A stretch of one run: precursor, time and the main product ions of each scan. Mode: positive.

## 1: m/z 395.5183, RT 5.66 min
vs [> 70 %]: 389.838 | s [30–70 %]: 390.178 | m [10–30 %]: 101.071, 102.050, 116.072, 169.131, 227.116, 235.107, 287.136, 289.130, 292.975, 310.151, 316.161, 337.163, 343.166, 343.849, 347.196, 352.835, 353.189, 373.657, 374.886, 380.187, 380.847, 383.845, 387.150, 390.217, 390.841, 391.217

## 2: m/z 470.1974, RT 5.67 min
vs [> 70 %]: 120.082 | s [30–70 %]: 148.060, 317.172 | m [10–30 %]: 102.057, 121.087, 129.101, 136.075, 148.083, 150.061, 226.148, 229.152, 249.116, 255.150, 303.670, 317.679, 349.200, 352.710, 358.197, 385.855, 394.681, 405.874, 415.501, 420.861, 426.208, 434.824, 440.830, 454.708, 458.182, 458.483, 458.689, 463.882, 470.192

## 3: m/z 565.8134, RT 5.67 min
vs [> 70 %]: 169.135, 197.127, 565.818 | s [30–70 %]: 310.209, 459.742, 516.286 | m [10–30 %]: 102.057, 170.136, 283.143, 341.182, 367.235, 382.703, 383.202, 403.240, 411.215, 412.193, 431.228, 451.229, 460.240, 460.737, 467.754, 495.275, 495.778, 501.282, 501.796, 502.286, 509.275, 509.776, 551.810, 551.849 | w [≤ 10 %]: 354.167, 410.255, 431.728, 517.286, 552.333, 552.831

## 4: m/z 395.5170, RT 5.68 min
vs [> 70 %]: 389.846 | m [10–30 %]: 101.069, 110.072, 116.077, 122.096, 169.137, 281.131, 311.160, 322.131, 330.142, 330.869, 337.848, 343.167, 351.864, 352.165, 352.844, 353.176, 357.861, 361.119, 365.218, 373.656, 374.679, 375.174, 380.183, 384.188, 386.186, 390.182

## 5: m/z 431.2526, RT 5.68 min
vs [> 70 %]: 245.114 | m [10–30 %]: 183.153, 211.143, 308.202, 405.250, 421.285 | w [≤ 10 %]: 115.073, 126.061, 136.069, 148.058, 155.005, 169.134, 177.110, 186.123, 189.136, 191.089, 195.111, 212.145, 227.105, 246.116, 282.235, 294.134, 319.356, 321.082, 349.422, 356.919, 361.130, 368.327, 385.228, 389.200, 401.481, 405.310, 407.260, 407.476, 407.872, 422.297

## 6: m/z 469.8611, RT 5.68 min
vs [> 70 %]: 120.081, 148.059, 469.861 | s [30–70 %]: 249.107 | m [10–30 %]: 102.060, 121.082, 130.051, 136.082, 187.108, 198.146, 212.148, 215.135, 226.156, 228.130, 231.101, 250.110, 303.177, 303.698, 328.163, 335.189, 350.144, 350.664, 352.697, 382.090, 387.872, 410.252, 422.150, 429.236, 437.925, 438.178, 443.503, 457.114, 458.683, 459.181, 459.431, 463.864

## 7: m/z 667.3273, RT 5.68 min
vs [> 70 %]: 116.069, 600.996 | s [30–70 %]: 199.144, 227.103, 233.094, 479.760, 601.323, 602.022 | m [10–30 %]: 102.057, 104.054, 120.082, 167.088, 171.150, 183.146, 185.087, 213.119, 217.129, 230.113, 233.123, 234.100, 245.129, 261.083, 326.173, 341.180, 441.221, 447.239, 537.296, 537.784, 562.860, 576.244, 601.650, 601.712, 601.984, 611.233, 617.246, 618.393

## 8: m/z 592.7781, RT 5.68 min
vs [> 70 %]: 592.772 | m [10–30 %]: 120.077, 245.130, 326.205, 355.066, 583.780, 584.279, 584.301, 585.266 | w [≤ 10 %]: 102.054, 116.070, 126.055, 147.110, 183.149, 211.136, 245.107, 327.205, 328.162, 328.189, 337.221, 389.227, 410.215, 422.243, 462.077, 463.248, 475.123, 478.687, 485.728, 486.939, 506.655, 507.820, 531.774, 567.245, 572.243, 572.300, 575.273

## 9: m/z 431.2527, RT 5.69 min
vs [> 70 %]: 245.113 | m [10–30 %]: 211.149, 227.100, 308.198, 405.244 | w [≤ 10 %]: 98.059, 116.077, 131.976, 147.079, 148.060, 155.162, 169.134, 182.057, 183.153, 184.155, 195.116, 202.048, 210.104, 233.072, 243.123, 246.120, 280.201, 284.878, 308.246, 309.196, 310.208, 337.846, 347.895, 356.754, 375.181, 379.704, 394.276, 402.175, 413.859, 421.299, 422.278

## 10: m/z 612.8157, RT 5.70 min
vs [> 70 %]: 364.187 | s [30–70 %]: 120.071, 217.134, 245.127, 365.187, 479.755, 539.279 | m [10–30 %]: 102.055, 115.089, 217.159, 218.143, 226.156, 227.097, 246.128, 249.104, 249.124, 267.139, 326.164, 346.171, 365.223, 381.678, 406.218, 431.231, 431.733, 466.259, 480.254, 480.758, 481.253, 536.290, 539.789, 553.286, 553.784, 603.800, 612.811 | w [≤ 10 %]: 493.221, 530.771

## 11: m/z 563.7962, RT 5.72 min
vs [> 70 %]: 341.181 | s [30–70 %]: 244.132 | m [10–30 %]: 181.098, 183.152, 221.096, 342.191, 360.180, 395.233, 489.270, 526.269 | w [≤ 10 %]: 147.074, 169.138, 197.133, 211.142, 243.120, 254.140, 261.134, 280.157, 296.164, 323.185, 336.180, 337.173, 342.227, 343.183, 343.217, 351.215, 376.171, 411.487, 425.230, 443.204, 460.238, 467.760, 471.778, 517.228, 537.417, 562.277

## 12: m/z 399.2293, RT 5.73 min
vs [> 70 %]: 116.070 | s [30–70 %]: 101.069, 227.099, 294.179 | m [10–30 %]: 110.068, 115.956, 120.083, 169.136, 197.127, 198.130, 217.131, 245.134, 261.153, 308.202, 342.179, 343.181, 376.242 | w [≤ 10 %]: 105.037, 129.068, 134.062, 183.152, 209.098, 227.142, 242.144, 265.198, 274.913, 275.935, 297.903, 308.334, 312.142, 332.653, 364.918, 375.286, 379.676, 391.234, 392.157

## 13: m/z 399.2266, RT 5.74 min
vs [> 70 %]: 116.070 | m [10–30 %]: 101.072, 120.081, 169.133, 197.133, 217.131, 226.117, 227.101, 245.130, 294.185, 342.186, 358.209 | w [≤ 10 %]: 98.062, 117.076, 121.074, 129.058, 136.075, 140.143, 141.135, 169.087, 181.128, 211.152, 217.163, 231.136, 234.047, 237.193, 242.165, 256.884, 263.167, 295.178, 314.186, 314.261, 343.180, 344.204, 349.875, 361.121

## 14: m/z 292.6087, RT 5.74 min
vs [> 70 %]: 115.959, 213.067, 222.069 | s [30–70 %]: 133.970, 226.024, 227.953 | m [10–30 %]: 111.069, 128.102, 130.057, 134.970, 135.043, 137.972, 141.995, 147.056, 165.038, 165.063, 166.067, 190.025, 195.008, 204.061, 212.070, 223.090, 228.024, 229.089, 231.078, 248.000, 249.037, 254.876, 281.049, 290.043

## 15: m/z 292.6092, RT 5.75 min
vs [> 70 %]: 115.959 | s [30–70 %]: 222.074 | m [10–30 %]: 127.086, 133.968, 138.997, 141.994, 179.060, 194.895, 204.056, 205.019, 206.968, 211.944, 221.088, 231.901, 251.926, 289.103 | w [≤ 10 %]: 133.989, 170.016, 177.062, 195.050, 196.079, 200.073, 203.067, 204.112, 207.018, 213.064, 231.021, 238.084, 239.100, 266.062, 290.053

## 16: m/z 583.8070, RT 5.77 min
vs [> 70 %]: 244.128 | m [10–30 %]: 147.074, 245.116, 323.178 | w [≤ 10 %]: 104.053, 116.068, 119.044, 120.077, 132.105, 213.133, 215.123, 226.149, 252.129, 279.157, 296.179, 298.194, 308.189, 357.199, 365.217, 415.174, 420.071, 421.665, 437.743, 451.689, 467.786, 468.429, 474.578, 502.516, 505.821, 511.241, 512.265, 524.227, 527.154, 536.715, 559.283, 567.688

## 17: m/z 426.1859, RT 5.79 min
vs [> 70 %]: 354.660, 355.160 | s [30–70 %]: 203.127, 418.179 | m [10–30 %]: 116.071, 130.053, 139.113, 183.156, 185.122, 197.127, 207.023, 248.094, 253.175, 298.833, 307.804, 313.137, 313.165, 338.146, 341.921, 345.653, 346.658, 347.131, 348.169, 348.900, 355.650, 363.678, 367.722, 368.138, 369.167, 369.663, 374.889, 377.659, 378.915, 379.744, 417.667, 417.691

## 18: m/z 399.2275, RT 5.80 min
vs [> 70 %]: 116.070 | s [30–70 %]: 227.102 | m [10–30 %]: 101.072, 120.080, 169.134, 197.129, 217.133, 245.129, 294.180, 342.180, 358.211 | w [≤ 10 %]: 98.059, 117.073, 126.055, 170.136, 195.113, 198.131, 226.120, 228.105, 246.131, 295.185, 314.189, 343.184

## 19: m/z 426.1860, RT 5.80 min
vs [> 70 %]: 354.661 | s [30–70 %]: 355.159, 355.654, 368.657 | m [10–30 %]: 116.070, 185.119, 197.124, 203.127, 248.089, 338.127, 345.652, 346.156, 346.652, 347.139, 368.171, 369.158, 369.653, 370.165, 377.670, 417.682, 418.181 | w [≤ 10 %]: 179.113, 221.079, 226.121, 227.111, 248.117, 313.138, 326.164, 353.686, 354.163, 356.155, 361.870, 394.699, 412.137, 417.179, 418.688

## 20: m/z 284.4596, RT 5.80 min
vs [> 70 %]: 120.081, 281.035 | s [30–70 %]: 95.086, 97.103, 107.086, 111.083, 116.071, 117.073, 117.094, 126.975, 128.103, 149.132, 167.141, 186.051, 191.081, 197.157, 204.973, 217.125, 218.137, 218.914, 224.083, 227.123, 231.094, 231.140, 235.071, 235.115, 247.257, 249.074, 249.093, 265.272, 280.031, 282.290

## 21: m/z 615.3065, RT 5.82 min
vs [> 70 %]: 223.073 | s [30–70 %]: 197.130, 548.239 | m [10–30 %]: 102.056, 106.049, 159.076, 211.152, 213.123, 227.117, 245.126, 296.154, 322.140, 327.180, 341.191, 342.176, 342.203, 454.745, 473.193, 534.314, 549.251, 562.264, 583.333 | w [≤ 10 %]: 148.055, 175.125, 199.105, 201.115, 297.161, 304.107, 346.179, 347.153, 363.176, 381.164, 473.128, 473.223, 499.535, 583.807

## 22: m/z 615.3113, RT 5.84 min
vs [> 70 %]: 223.072 | s [30–70 %]: 169.131, 197.130, 322.143, 341.198, 454.748, 548.251 | m [10–30 %]: 102.056, 159.077, 211.136, 224.074, 229.164, 245.126, 246.118, 247.123, 272.136, 323.177, 362.200, 364.183, 391.702, 405.892, 408.140, 455.256, 455.344, 473.204, 487.280, 504.267, 507.693, 533.808, 548.296, 559.776, 566.275, 569.593, 583.327, 594.293, 603.394

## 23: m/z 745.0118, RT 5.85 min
vs [> 70 %]: 221.094, 341.180 | s [30–70 %]: 203.084, 216.099, 234.105, 235.091, 304.123, 431.230, 578.801 | m [10–30 %]: 175.092, 183.153, 205.101, 212.108, 217.078, 234.127, 288.152, 317.198, 321.136, 328.185, 329.203, 342.169, 350.173, 433.221, 543.628, 578.285, 587.284, 589.803, 630.817, 631.018, 653.201, 659.412, 661.697, 672.335, 695.862, 699.373, 704.409

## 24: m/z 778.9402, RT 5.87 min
vs [> 70 %]: 245.116 | m [10–30 %]: 197.132, 215.157, 217.079, 246.116, 326.166, 341.171, 342.163, 389.116, 441.232, 457.485, 509.777, 609.259, 656.399, 656.894, 658.923, 682.055, 720.815, 776.892, 778.944 | w [≤ 10 %]: 130.056, 188.142, 321.137, 322.190, 420.497, 428.222, 428.290, 501.413, 504.276, 597.328, 645.012, 656.184, 657.306, 669.205, 709.209, 768.394

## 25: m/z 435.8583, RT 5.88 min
vs [> 70 %]: 187.143 | s [30–70 %]: 116.070 | m [10–30 %]: 110.070, 188.150, 215.142, 229.151, 432.148 | w [≤ 10 %]: 101.073, 102.052, 117.074, 142.121, 143.121, 169.142, 189.087, 216.141, 217.083, 230.156, 324.132, 357.125, 364.228, 365.203, 397.069, 402.692, 403.208, 410.139, 411.698, 414.150, 415.185, 418.148, 423.653, 429.865

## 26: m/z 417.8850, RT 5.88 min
vs [> 70 %]: 102.056, 187.145, 215.140 | s [30–70 %]: 116.069, 216.143, 251.149, 365.200 | m [10–30 %]: 110.072, 130.050, 188.148, 189.089, 197.133, 217.079, 223.157, 229.154, 234.099, 246.141, 252.154, 268.164, 280.149, 281.157, 288.153, 308.826, 316.182, 344.777, 353.693, 364.237, 366.203, 370.073, 374.216, 399.192, 413.208, 417.881 | w [≤ 10 %]: 306.071, 331.335, 413.263

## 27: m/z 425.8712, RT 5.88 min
vs [> 70 %]: 368.658, 417.676 | s [30–70 %]: 185.118, 187.146, 203.124, 354.659, 369.160, 418.170 | m [10–30 %]: 101.074, 116.069, 116.084, 143.122, 169.132, 197.125, 215.139, 217.140, 221.097, 229.157, 355.675, 367.651, 369.661, 374.674, 416.677, 418.676, 419.174, 420.280, 424.179 | w [≤ 10 %]: 326.153, 345.663, 350.069, 354.150, 364.692, 396.982, 402.189, 404.701, 409.170

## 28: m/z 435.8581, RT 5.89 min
vs [> 70 %]: 187.143 | s [30–70 %]: 116.071, 215.140 | m [10–30 %]: 229.153, 432.149 | w [≤ 10 %]: 101.072, 102.054, 110.071, 130.054, 143.115, 188.145, 217.080, 217.108, 223.157, 230.155, 251.148, 324.131, 335.121, 343.122, 364.236, 365.194, 397.073, 409.139, 410.132, 411.207, 414.151, 415.163, 416.173, 431.211, 435.859

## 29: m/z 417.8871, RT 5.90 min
vs [> 70 %]: 102.055, 187.146 | s [30–70 %]: 215.135, 217.077, 280.138, 364.236, 365.193, 413.193 | m [10–30 %]: 103.061, 110.074, 116.074, 119.081, 136.077, 149.025, 189.090, 216.140, 229.149, 230.164, 251.154, 252.156, 316.187, 344.687, 352.692, 353.681, 366.203, 373.190, 376.170, 411.212, 411.248, 412.711, 414.189

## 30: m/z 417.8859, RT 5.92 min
vs [> 70 %]: 187.148 | s [30–70 %]: 102.058, 215.142, 268.164, 365.196 | m [10–30 %]: 110.073, 116.066, 116.083, 120.081, 147.085, 152.055, 187.111, 216.138, 221.136, 227.143, 229.159, 244.090, 246.857, 251.156, 252.152, 301.120, 311.077, 316.166, 327.209, 331.129, 334.830, 344.185, 348.171, 364.236, 366.187, 366.211, 367.224, 369.436, 386.169, 387.760, 400.100

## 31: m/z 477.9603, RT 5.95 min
vs [> 70 %]: 104.053 | s [30–70 %]: 106.049, 217.078, 217.133 | m [10–30 %]: 120.078, 147.054, 226.144, 245.126, 246.134, 286.162, 310.180, 317.170, 334.154, 349.692, 376.185, 391.707, 401.233, 406.288, 417.151, 422.944, 424.234, 428.701, 434.517, 455.195, 457.701 | w [≤ 10 %]: 356.109, 368.694, 369.213, 416.493, 426.945, 436.427, 452.997, 472.992, 473.706

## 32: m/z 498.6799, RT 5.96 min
vs [> 70 %]: 104.053 | m [10–30 %]: 116.070, 217.135, 231.099, 245.124, 245.154, 317.169, 453.903, 455.181, 483.424, 487.927 | w [≤ 10 %]: 102.053, 105.053, 120.079, 136.075, 155.088, 218.137, 232.150, 285.800, 374.203, 377.457, 382.679, 385.240, 424.158, 430.081, 444.894, 445.939, 451.823, 460.957, 462.161, 465.198, 476.439, 487.677, 492.459, 494.522, 494.977

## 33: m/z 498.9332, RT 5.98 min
vs [> 70 %]: 104.053 | s [30–70 %]: 116.068, 217.131, 231.104 | m [10–30 %]: 105.056, 120.078, 126.062, 136.072, 201.122, 245.108, 321.043, 342.173, 360.193, 366.179, 375.187, 384.838, 390.146, 417.229, 417.732, 439.531, 443.661, 448.931, 452.087, 463.325, 464.204, 472.152, 475.504, 475.949, 476.441, 482.126, 483.939, 486.700, 486.919, 487.209, 488.169, 488.434

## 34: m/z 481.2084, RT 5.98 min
vs [> 70 %]: 104.054 | s [30–70 %]: 217.133, 245.133 | m [10–30 %]: 102.054, 106.050, 120.080, 217.088, 226.158, 227.102, 286.112, 351.709, 365.707, 368.695, 406.382, 415.226, 416.127, 423.830, 427.177 | w [≤ 10 %]: 102.070, 332.113, 388.955, 396.377, 408.709, 422.234, 431.203, 438.315, 440.109, 446.865, 458.348, 460.699, 468.961

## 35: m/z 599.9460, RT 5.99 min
vs [> 70 %]: 147.077 | s [30–70 %]: 217.080, 234.108 | m [10–30 %]: 101.079, 102.052, 116.077, 120.081, 130.047, 188.070, 199.076, 217.153, 233.134, 288.147, 319.129, 328.178, 332.165, 341.194, 343.169, 346.161, 376.164, 376.209, 377.165, 379.308, 457.214, 464.198, 490.213, 495.240, 498.777, 505.221, 515.927, 521.599, 545.439, 582.217, 583.624, 589.252, 593.802

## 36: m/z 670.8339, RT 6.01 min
vs [> 70 %]: 116.071, 120.081, 341.177 | s [30–70 %]: 213.117, 217.148, 244.126, 261.125, 342.174, 556.268, 589.326, 612.807, 613.307, 645.359, 670.837 | m [10–30 %]: 104.051, 106.049, 115.085, 136.077, 201.127, 217.083, 233.140, 288.200, 337.255, 343.176, 345.133, 408.196, 415.231, 517.271, 534.923, 547.502, 557.097, 598.898, 601.914, 604.318, 623.345, 645.487

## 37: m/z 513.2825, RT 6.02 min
vs [> 70 %]: 245.114 | s [30–70 %]: 171.149 | m [10–30 %]: 101.069, 116.073, 120.080, 136.076, 167.084, 199.147, 217.128, 227.107, 246.114, 317.175, 318.179, 455.281, 472.294 | w [≤ 10 %]: 197.127, 197.147, 244.123, 342.161, 342.208, 358.202, 375.683, 392.697, 396.684, 406.794, 415.193, 430.145, 431.840, 455.693, 456.229, 456.293, 477.790, 480.540, 486.268, 490.868, 500.744

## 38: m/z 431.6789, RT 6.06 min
vs [> 70 %]: 104.054 | s [30–70 %]: 102.053, 106.050, 217.130, 245.127 | m [10–30 %]: 129.104, 136.075, 187.070, 217.087, 218.151, 226.154, 238.067, 287.067, 297.077, 303.184, 308.161, 368.386, 373.693, 377.730, 389.222, 401.253 | w [≤ 10 %]: 199.069, 261.122, 295.850, 308.682, 317.667, 336.418, 352.838, 354.251, 382.686, 391.655, 392.147, 393.182, 406.226

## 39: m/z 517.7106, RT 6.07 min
vs [> 70 %]: 167.081 | s [30–70 %]: 215.084, 233.095, 479.748 | m [10–30 %]: 102.055, 106.048, 168.086, 185.092, 216.098, 217.078, 217.130, 226.155, 235.108, 243.084, 245.131, 261.087, 303.175, 340.126, 365.704, 419.196, 425.136, 448.189, 448.438, 515.870 | w [≤ 10 %]: 116.070, 246.135, 299.060, 317.669, 325.861, 389.220, 415.247, 443.678, 446.504, 510.239, 514.191, 516.209

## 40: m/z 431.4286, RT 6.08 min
vs [> 70 %]: 104.053 | s [30–70 %]: 217.134 | m [10–30 %]: 102.055, 106.051, 116.072, 120.079, 136.073, 217.076, 229.101, 245.130, 303.177, 308.172, 309.140, 326.674, 349.143, 356.422, 359.732, 365.704, 389.242, 399.485, 401.238, 401.750, 415.186, 417.728, 418.281 | w [≤ 10 %]: 115.024, 317.092, 338.152, 338.211, 349.676, 407.242

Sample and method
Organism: Penicillium solitum
Mass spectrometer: compact
Preparation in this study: Cultures grown on Cheese Curd Agar, extracted with acetonitrile, analysed by LC-MS/MS on a Bruker compact instrument.
Study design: Wild type and laeA regulator mutant Penicillium solitum were grown on cheese curd agar and extracted with acetonitrile. The design compares the secondary metabolite profiles of the mutant with wild type, with an uninoculated agar control.
Sample: medium: Cheese Curd Agar; method: LC-MS/MS, Bruker compact; genotype: laeA knockout; extract: acetonitrile
Data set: 20200304 WT laeA P.solitum extracts
Keywords: fungi, laeA
Accession: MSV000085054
